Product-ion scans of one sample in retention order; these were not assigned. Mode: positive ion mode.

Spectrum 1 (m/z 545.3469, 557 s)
181.1833 166
239.1573 156
371.2378 160
413.4062 353
446.2947 150
469.4639 226
471.5782 175
485.4206 999
487.4521 205
501.2632 252
509.4660 297
511.5065 205
527.1932 737
528.4395 439

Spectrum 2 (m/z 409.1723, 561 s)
205.0924 84
293.2360 82
309.2571 83
326.3096 65
327.1234 270
336.1811 179
349.2878 277
351.3394 81
363.3626 169
373.1877 83
374.3881 345
391.3140 999
392.2747 947
394.2694 468

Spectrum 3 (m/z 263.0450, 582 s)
135.0708 53
141.0794 406
149.1016 128
161.0779 60
167.0986 60
179.1768 57
189.1747 77
205.1259 82
207.1382 58
217.1711 123
234.2279 52
235.1976 69
244.1872 227
245.1815 999

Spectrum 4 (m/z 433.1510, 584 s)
159.0255 24
187.1484 23
215.1228 135
223.0363 109
226.9819 37
244.9932 141
279.1072 306
321.0343 408
335.2981 155
377.1892 999
378.1683 32
388.2707 50
415.3820 46
416.3451 53

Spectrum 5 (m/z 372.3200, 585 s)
269.3149 238
283.3086 213
312.2735 176
313.3004 157
314.3819 513
325.1929 170
327.2807 183
330.0994 196
331.3021 225
336.3020 690
337.4199 279
354.3004 999
355.3067 893
356.1845 241

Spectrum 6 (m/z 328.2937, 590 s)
91.0536 116
98.9836 84
105.0330 306
106.0363 113
130.0734 81
149.0591 761
150.0626 606
171.0434 160
172.0473 107
206.0884 126
226.8859 123
249.0899 276
250.0933 999
310.1285 87

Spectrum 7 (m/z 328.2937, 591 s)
148.9841 428
150.0901 197
170.1156 141
175.0074 104
206.0601 197
250.1825 216
251.0513 157
252.1073 92
253.0114 282
255.2158 85
292.2817 134
293.1868 105
310.2695 999
311.2654 830

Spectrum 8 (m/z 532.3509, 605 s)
127.9880 22
375.2765 21
431.3454 231
486.2411 37
487.3024 999
514.3640 90

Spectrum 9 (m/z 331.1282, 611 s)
83.0192 86
101.0269 28
174.9640 623
181.0109 71
209.2581 22
227.0319 93
231.0433 379
253.0620 46
255.0393 39
270.3252 55
271.1747 90
275.0460 999
313.2158 144

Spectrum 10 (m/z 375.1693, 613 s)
263.0460 257
319.1084 999
375.1711 942

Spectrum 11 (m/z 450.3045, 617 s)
338.1504 25
365.1202 67
390.0983 54
391.1517 33
392.3070 999
393.2330 88
394.1295 251
414.2961 36
415.3290 27
432.3025 205
433.4090 181
434.1540 30
438.8725 57
441.4830 24

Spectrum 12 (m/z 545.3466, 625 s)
363.3121 202
451.4527 258
460.2693 252
469.2896 879
470.3775 186
485.3094 443
487.2588 510
498.6076 257
501.3657 380
503.2497 242
527.5126 999
528.4160 446
536.2251 361
537.1317 192

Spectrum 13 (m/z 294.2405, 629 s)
95.0849 82
107.0850 71
121.1007 110
133.1006 78
135.1163 119
151.1113 82
161.1321 112
179.1425 226
193.1580 121
241.1941 93
249.2203 105
259.2047 209
277.2150 948
294.2397 999

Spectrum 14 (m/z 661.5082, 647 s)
474.4304 163
522.4326 999
549.4531 54
587.5126 40
614.6004 29
643.5879 625

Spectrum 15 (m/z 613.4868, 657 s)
318.2888 999
356.0659 150
357.2590 178
358.1711 214
526.1386 121
529.1274 196
531.4609 213
553.3068 400
554.2416 259
555.3092 173
595.5099 642
596.4524 421
604.9196 184
613.4807 748

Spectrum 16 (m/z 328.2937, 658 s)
105.0328 120
106.0356 54
128.9516 51
185.1340 42
205.0854 304
206.0887 410
208.1199 58
226.8849 52
249.8280 46
292.2236 999
310.1505 997
310.2374 59
313.8310 42
326.2078 63

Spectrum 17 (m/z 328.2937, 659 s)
205.2066 56
206.1178 108
208.2073 72
209.0699 999
224.0691 25
251.1342 65
252.1138 55
253.0811 72
268.1533 38
269.1271 34
286.2989 30
292.3123 373
310.2212 565
311.2903 186

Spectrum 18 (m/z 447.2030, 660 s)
141.0726 42
289.1416 52
297.1307 33
307.2476 24
335.1265 37
353.2423 622
354.2166 29
391.1906 999
392.1914 35
429.3061 42
430.3663 34
431.2435 27

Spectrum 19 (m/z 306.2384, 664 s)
222.1225 9
226.8866 5
264.9853 7
289.2158 9
306.2389 999

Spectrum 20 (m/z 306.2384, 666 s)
194.1318 67
220.2030 68
245.9932 79
249.1504 115
251.1679 160
252.2399 860
260.2339 113
262.2158 102
270.2535 129
271.2465 120
274.3041 68
278.2606 109
288.2646 999
289.2815 737

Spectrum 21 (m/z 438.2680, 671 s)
318.2684 105
337.3415 20
393.2903 69
420.4010 147
421.2932 999

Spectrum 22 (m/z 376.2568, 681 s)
209.1519 101
292.1611 119
293.2043 452
294.2409 117
302.2457 254
303.2871 74
306.2681 226
316.2612 118
318.3333 536
319.1074 334
320.1312 999
330.3281 83
358.1982 618
359.2602 248

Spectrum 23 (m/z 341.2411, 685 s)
114.0744 97
128.0732 95
166.1277 70
182.0656 250
219.0444 258
269.2149 154
278.2572 132
281.2618 51
288.3166 40
293.2385 517
294.3157 93
306.3616 72
323.2243 327
324.2438 999

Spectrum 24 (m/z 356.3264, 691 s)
103.1311 198
255.2991 178
256.1317 246
268.1944 181
296.2207 132
299.1363 112
302.3661 91
310.1797 91
312.9010 109
315.0677 145
316.0183 84
321.2271 149
338.2331 999
339.2515 667

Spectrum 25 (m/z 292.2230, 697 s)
131.0206 145
156.0237 103
184.1397 73
194.1230 60
196.1705 63
203.0943 62
208.1747 78
239.2182 62
249.1945 160
250.2449 115
257.1596 277
264.2946 77
274.2165 725
275.2041 999

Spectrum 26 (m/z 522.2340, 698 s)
195.1441 40
224.1796 41
227.1357 88
421.4522 46
449.2587 999
462.3683 127
464.2903 97
466.3140 120
475.4580 82
486.3617 82
503.6142 91
504.4706 486
505.2924 385
513.3769 56

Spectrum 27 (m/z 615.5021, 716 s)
295.3185 62
318.2208 574
320.3308 999
321.3100 68
502.5270 197
531.4468 80
554.0660 67
555.5213 118
556.5878 110
557.5480 125
572.4193 98
597.5227 523
598.5259 282
599.4885 134

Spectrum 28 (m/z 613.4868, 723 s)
316.1964 277
318.1901 828
320.2525 147
348.0426 150
357.1335 410
551.8399 171
553.4938 529
554.6988 191
555.4692 163
557.0957 153
568.5009 190
595.4365 999
596.3533 864
601.8262 230

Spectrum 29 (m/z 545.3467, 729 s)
263.1164 206
443.2997 227
460.0169 287
460.9371 140
464.2362 216
469.3822 248
485.2474 139
486.1228 258
487.2337 393
488.9838 190
500.2776 157
510.3746 291
527.1705 999
528.3823 815

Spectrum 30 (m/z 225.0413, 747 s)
105.0249 75
109.0690 78
111.0488 43
122.9550 102
124.0752 47
127.0461 39
165.0400 114
179.1078 130
189.1024 322
190.1391 198
206.1925 41
207.1078 999
208.1082 688
208.9300 150

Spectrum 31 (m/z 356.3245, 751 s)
103.0919 70
233.1162 231
234.0739 490
274.2126 70
284.2651 263
292.3073 128
296.0410 81
297.2148 114
298.1719 93
310.3055 155
318.2168 999
320.2842 150
338.2399 932
339.1931 545

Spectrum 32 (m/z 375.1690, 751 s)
263.0460 266
319.1083 999
375.1709 975

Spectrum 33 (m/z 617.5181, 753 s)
320.2618 999
321.1170 41
425.4860 35
460.3748 44
487.3797 61
532.4009 72
533.3528 66
545.3384 68
557.5312 40
559.5551 101
581.4089 56
588.2721 38
599.4435 242
600.4435 181

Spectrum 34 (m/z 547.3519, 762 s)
362.3109 262
392.4258 80
448.4365 108
463.2138 75
471.3952 87
487.3617 999
488.2260 149
489.1570 158
491.1707 92
503.4798 123
511.3862 83
512.3987 100
529.3169 373
530.4732 458

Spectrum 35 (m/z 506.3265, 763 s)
108.9040 23
128.9529 75
164.9198 64
186.2225 23
319.1084 32
320.1120 94
321.1158 83
375.1708 103
376.1738 627
377.1767 999
428.4482 23
432.2339 96
433.2395 454
489.3041 93

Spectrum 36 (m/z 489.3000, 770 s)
320.1109 65
321.1125 70
375.1715 96
376.1742 527
377.1767 999
432.2354 66
433.2396 337

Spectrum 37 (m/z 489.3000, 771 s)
376.2174 88
377.2134 132
431.4702 43
432.3445 341
433.3078 999
471.3290 28
472.4657 36

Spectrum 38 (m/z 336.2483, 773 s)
165.0847 27
194.1231 46
208.0816 183
220.0973 999
222.1713 30
234.1761 59
236.2482 23
248.2020 69
276.2252 20
291.3378 36
318.2341 560
319.2882 87

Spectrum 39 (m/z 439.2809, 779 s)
231.0932 72
307.2540 42
323.2517 34
351.2198 63
379.2644 87
381.3512 30
383.2798 58
393.3540 91
394.1472 37
403.3314 74
404.4058 33
411.3654 63
421.2960 999
422.3220 116

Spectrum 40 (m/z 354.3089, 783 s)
102.9824 650
175.0779 362
256.2652 24
266.7448 55
281.2133 27
282.2469 45
292.2713 24
294.2325 39
296.2850 63
309.2439 23
318.2542 999
319.3637 56
336.3000 241
337.3347 242

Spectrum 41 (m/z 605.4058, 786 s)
247.2606 21
265.1766 91
267.2493 27
509.3876 56
545.5312 28
546.4517 222
547.3908 999
587.4779 47
588.3479 27

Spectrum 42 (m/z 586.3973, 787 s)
195.0385 72
289.2079 53
387.3301 49
419.2574 51
431.2043 87
487.3770 286
504.1533 55
523.4865 74
526.3707 157
527.5651 69
544.0485 69
559.7708 47
568.3870 173
569.3954 999

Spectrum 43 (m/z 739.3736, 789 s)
253.1294 407
320.2989 186
442.2292 314
501.4297 155
531.4073 197
545.4441 986
590.3510 163
605.5869 138
641.6674 333
679.5119 327
681.6971 137
703.5178 175
721.4133 999
722.5184 477

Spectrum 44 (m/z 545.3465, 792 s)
195.0787 292
247.0186 232
311.3125 140
318.2852 155
443.3072 432
460.1680 271
469.2783 164
471.4446 132
485.3571 184
487.5322 278
501.7973 135
526.6058 351
527.4268 999
528.4623 458

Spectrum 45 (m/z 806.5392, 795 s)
100.0990 43
163.8214 37
184.0722 53
230.9395 47
231.2603 43
275.9272 40
320.2548 742
509.2771 999
512.9459 44
549.3518 43
607.5507 139
719.4581 130
796.3363 41

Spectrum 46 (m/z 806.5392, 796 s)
320.2250 999
509.3025 511
606.5851 33
607.5715 182
621.6135 62
719.5012 22
788.5831 58

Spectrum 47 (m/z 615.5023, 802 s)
318.2328 999
319.3187 74
320.2891 205
334.2258 58
390.2496 36
439.4763 36
475.4870 86
530.3593 44
531.3832 234
556.4415 45
557.4341 35
597.5082 156
598.4710 66
599.3801 39

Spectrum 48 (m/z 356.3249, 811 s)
109.8888 343
234.1195 410
318.2375 999
356.3245 485

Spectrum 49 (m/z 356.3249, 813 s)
175.0656 195
233.1349 262
234.1922 279
255.1875 152
256.2547 147
283.0313 142
284.2644 401
296.2889 286
298.2429 179
313.0070 275
318.2185 796
328.3416 161
338.2889 999
339.2857 385

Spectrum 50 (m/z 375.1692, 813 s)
263.0461 461
319.1083 999
375.1710 573

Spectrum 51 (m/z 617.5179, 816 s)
319.2777 33
320.2503 999
532.3760 155
533.3133 37
545.4399 67
547.3730 38
555.4899 21
557.2964 39
558.3043 40
559.4438 230
573.3799 45
588.2903 35
599.4518 145
600.4943 167

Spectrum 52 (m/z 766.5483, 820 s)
319.1084 111
375.1707 999
431.2327 340
487.2950 47

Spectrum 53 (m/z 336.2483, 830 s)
151.0711 32
164.0334 40
165.0770 73
166.1160 28
180.0762 28
194.0865 123
206.1040 355
208.1813 96
219.1783 28
220.1150 999
276.2817 25
291.3197 58
318.2942 576
319.3131 83

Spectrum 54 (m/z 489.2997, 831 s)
264.0488 40
319.1092 72
320.1113 198
321.1140 232
375.1713 95
376.1740 612
377.1767 999
377.2518 32
432.2346 28
433.2395 86

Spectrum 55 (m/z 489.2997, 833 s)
376.2014 85
377.1804 135
431.3813 39
432.2725 280
433.2625 999
472.3184 38
480.9920 24

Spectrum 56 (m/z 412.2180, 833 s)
257.0889 42
298.0785 20
313.1512 187
328.1630 20
355.1487 999
356.1568 708
369.2127 31
412.2191 543

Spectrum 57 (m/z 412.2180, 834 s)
313.1391 103
352.1424 35
355.1350 383
356.1566 999
357.1468 42
369.2283 131
394.3245 50
395.3206 26

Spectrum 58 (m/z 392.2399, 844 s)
111.8419 21
224.1119 24
285.8735 26
290.1845 20
306.1805 176
307.1835 479
308.1860 740
364.2480 38
374.2416 46
392.2440 999

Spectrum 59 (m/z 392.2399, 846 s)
223.0947 25
224.1357 34
289.2346 85
290.2175 153
306.2605 301
307.2566 999
308.2312 809
309.2129 99
363.3405 47
364.4360 30
374.3243 872

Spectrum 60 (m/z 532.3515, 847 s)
128.9534 118
186.1136 32
195.0020 285
234.7909 31
319.1100 42
339.2885 146
375.1700 508
376.1740 999
394.9446 33
431.2321 183
432.2360 988
446.6927 35
474.8627 38
488.2983 426

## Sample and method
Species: Homo sapiens
Mass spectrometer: LTQ Orbitrap Velos
Sample: treatment: MERS-CoV expressing RFP infection; material: Calu-3 2B4 cells; time: 7 hours; method: lipidomics, positive mode
Title: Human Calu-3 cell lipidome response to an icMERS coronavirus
